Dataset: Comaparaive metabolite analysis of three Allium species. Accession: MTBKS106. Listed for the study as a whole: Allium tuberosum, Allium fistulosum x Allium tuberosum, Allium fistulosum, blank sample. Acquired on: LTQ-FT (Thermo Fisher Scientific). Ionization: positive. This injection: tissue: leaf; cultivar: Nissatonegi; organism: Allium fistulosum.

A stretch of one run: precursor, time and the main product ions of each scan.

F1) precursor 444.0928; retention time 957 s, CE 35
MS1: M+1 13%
314.9253 100
251.1227 59
380.1670 50
369.0075 4
425.9994 4

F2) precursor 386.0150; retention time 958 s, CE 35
370.8553 100
350.0104 62
352.9936 60
367.7549 45
354.8861 41
339.0096 12
338.0320 10
366.8972 4
351.9848 4

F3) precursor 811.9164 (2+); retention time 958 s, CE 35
737.0488 100
680.3206 49
788.4979 24
1165.5381 18
736.4391 16
681.0925 15
737.9952 14
723.0032 13
666.5449 12
793.7625 10
802.1640 10
1222.5898 8
1066.5520 7
1164.5544 7

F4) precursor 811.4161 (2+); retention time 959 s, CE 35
736.3505 100
737.0456 80
680.0235 64
788.0484 26
722.5991 24
666.0076 21
1164.5588 20
1165.5095 19
681.0147 18
1221.5682 12
793.1481 11
1065.5024 9
723.4213 9
789.0308 8

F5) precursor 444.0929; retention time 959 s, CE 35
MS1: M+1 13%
314.9237 100
251.0767 60
380.0709 52
369.0844 3

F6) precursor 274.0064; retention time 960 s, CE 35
228.1485 100
256.0786 86
232.8723 53
255.2868 44
233.9025 38
230.0461 33
245.9725 33
214.1552 26
149.1358 21
203.1497 19
204.1810 18
182.1849 17
227.0821 17
161.0636 16

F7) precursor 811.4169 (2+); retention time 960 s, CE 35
736.5759 100
680.5283 27
679.8278 23
788.1083 17
1164.5046 14
737.5811 14
722.6517 12
666.0734 12
1165.5734 9
1221.5625 7
793.5818 6
727.8262 6
1065.4130 5
789.0286 5

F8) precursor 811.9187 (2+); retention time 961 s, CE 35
736.7851 100
680.2674 49
737.5275 41
788.5797 25
1165.6306 20
681.0709 20
722.8912 14
666.6119 12
1164.7158 10
794.0355 9
802.2341 8
1166.6260 8
793.4005 7
1222.6265 7

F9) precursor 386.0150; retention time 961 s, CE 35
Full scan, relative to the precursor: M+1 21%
370.9203 100
353.0232 78
350.0443 72
367.7088 57
354.9426 48
338.9990 13
369.9521 12
338.0091 12
372.6659 4
351.8931 4
356.8075 3

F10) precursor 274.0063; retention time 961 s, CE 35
256.0528 100
255.2184 73
228.0338 69
232.9562 58
213.9732 36
245.9243 35
259.2672 28
202.7915 19
217.2307 18
247.8994 17
229.0802 16
251.9408 15
200.1644 14
234.0561 12

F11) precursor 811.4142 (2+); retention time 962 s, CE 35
736.5772 100
680.0781 47
737.5179 17
1164.5408 16
788.1414 14
666.0651 14
681.0521 9
1165.5415 9
1065.5389 7
723.1132 7
722.3597 7
801.7289 6
793.2510 6
1221.5188 6

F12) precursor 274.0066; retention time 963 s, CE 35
256.0917 100
255.2302 94
246.0010 63
228.1379 45
259.1568 37
217.2773 33
214.2006 30
233.0302 27
229.9356 23
232.0647 20
177.1676 14
250.8377 13
230.8672 12
186.0556 11

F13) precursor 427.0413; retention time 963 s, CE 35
411.0518 100
412.0480 38
410.2237 19
278.0903 9
409.0717 9
380.9811 9
394.8681 9
385.8395 9
379.9477 8
417.8263 8
395.8124 6
417.1900 6
295.0233 6
337.6906 5

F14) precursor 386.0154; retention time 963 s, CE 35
370.9744 100
353.0327 77
349.9469 75
354.9390 53
367.9177 50
370.2792 18
367.2279 14
339.0050 13
337.9904 12
352.1158 7
372.7695 4

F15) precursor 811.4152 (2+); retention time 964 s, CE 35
736.5658 100
680.1285 44
737.4872 19
1164.5615 16
787.8779 11
722.9982 10
788.5677 10
1165.5460 9
666.5665 8
665.8657 7
681.1294 7
793.2029 6
794.0389 6
1065.4591 6

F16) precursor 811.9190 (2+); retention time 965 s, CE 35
736.7811 100
680.2759 45
737.5177 41
681.0330 19
788.3837 19
1165.5417 18
722.7950 12
666.2458 11
793.6160 10
789.1298 8
1222.5938 8
1066.5640 8
667.0264 8
1164.5464 8

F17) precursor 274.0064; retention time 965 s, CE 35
255.1235 100
228.0858 58
265.1794 41
233.0202 37
256.0656 33
246.0965 30
163.2144 29
217.2266 24
231.9170 24
262.7104 18
244.8223 15
250.9178 15
139.1480 15
121.0605 14

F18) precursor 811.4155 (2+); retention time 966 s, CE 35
736.6105 100
680.1165 56
788.2239 20
737.5488 20
666.0591 17
1164.5616 17
722.6917 14
681.0060 14
1165.6003 12
1065.5361 8
1221.5746 7
801.8102 6
793.6330 6
1222.5015 6

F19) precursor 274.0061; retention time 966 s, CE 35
256.0422 100
246.1651 80
228.0737 69
264.7767 39
232.9514 36
214.1851 27
210.1981 26
258.9232 26
257.9513 25
230.0035 24
163.0891 22
170.1234 13
251.0760 13
149.1228 13

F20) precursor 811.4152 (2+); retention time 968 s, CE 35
736.5950 100
680.1196 47
1164.5676 18
787.9969 16
737.4299 15
722.6223 15
1165.5685 8
793.1461 7
1065.4897 7
665.8752 7
681.0681 6
666.6210 6
727.7656 5
1221.5762 5

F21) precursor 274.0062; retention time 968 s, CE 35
228.2227 100
256.2321 84
265.1216 55
233.1294 38
234.8987 37
246.1338 34
230.0065 30
175.1500 27
171.9534 23
207.0093 21
167.8449 21
149.1425 19
214.1107 19
253.2043 18

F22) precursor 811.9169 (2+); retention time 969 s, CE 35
736.8619 100
680.4206 52
737.5565 32
788.3162 18
1165.5415 15
722.8843 15
666.2612 14
789.0485 11
1164.6450 10
802.1943 9
1066.5455 8
793.6708 7
1222.6138 7
681.5488 6

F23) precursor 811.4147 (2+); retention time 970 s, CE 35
736.6015 100
680.1108 47
737.5038 20
1164.5459 15
788.5364 13
1165.5499 10
787.8360 9
680.9921 9
793.5700 8
665.8126 8
723.0511 7
722.4044 7
666.5743 6
1065.4421 6

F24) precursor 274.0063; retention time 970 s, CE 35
256.0819 100
228.2343 48
265.3201 33
259.0436 32
217.2381 23
214.2371 23
233.1317 22
246.0711 21
183.9882 16
149.1165 14
230.1990 14
233.8026 14
237.7874 13
231.8631 12

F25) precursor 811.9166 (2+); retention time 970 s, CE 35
736.7867 100
680.2872 48
737.5229 44
788.5505 23
681.0472 20
722.9544 18
1165.6090 18
666.2993 13
1164.7626 9
794.0001 9
1066.5654 8
802.1584 8
1222.5752 6
1166.5895 5

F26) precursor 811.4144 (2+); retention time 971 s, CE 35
736.5735 100
680.0398 49
788.0765 20
737.5681 18
1164.5518 16
722.6517 12
680.9949 10
1165.5823 9
666.5173 8
665.7936 8
801.7400 8
793.2033 6
1221.5874 6
1065.5372 6

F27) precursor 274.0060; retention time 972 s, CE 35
256.1653 100
245.9258 78
255.2752 72
228.0852 64
233.0506 57
214.1917 48
232.1774 36
272.0787 32
217.2680 31
209.9807 28
230.0345 25
199.1231 20
191.1930 20
247.9371 19

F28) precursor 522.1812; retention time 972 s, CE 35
324.9579 100
504.1661 70
475.9164 42
432.0439 20
382.2188 17
359.8998 17
506.0837 17
485.8389 14
502.9335 13
342.2449 13
332.2440 13
427.4374 12
494.0398 11
502.0033 11

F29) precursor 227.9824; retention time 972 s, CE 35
186.9230 100
210.0683 23
182.1180 12
212.2059 12
209.1800 10
166.1288 9
200.0644 7
184.0860 7
211.1298 6
165.1527 6
155.9112 5
193.2375 5
121.1185 3
208.0481 3

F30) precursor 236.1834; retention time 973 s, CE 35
166.1077 100
151.1580 10
221.1670 4
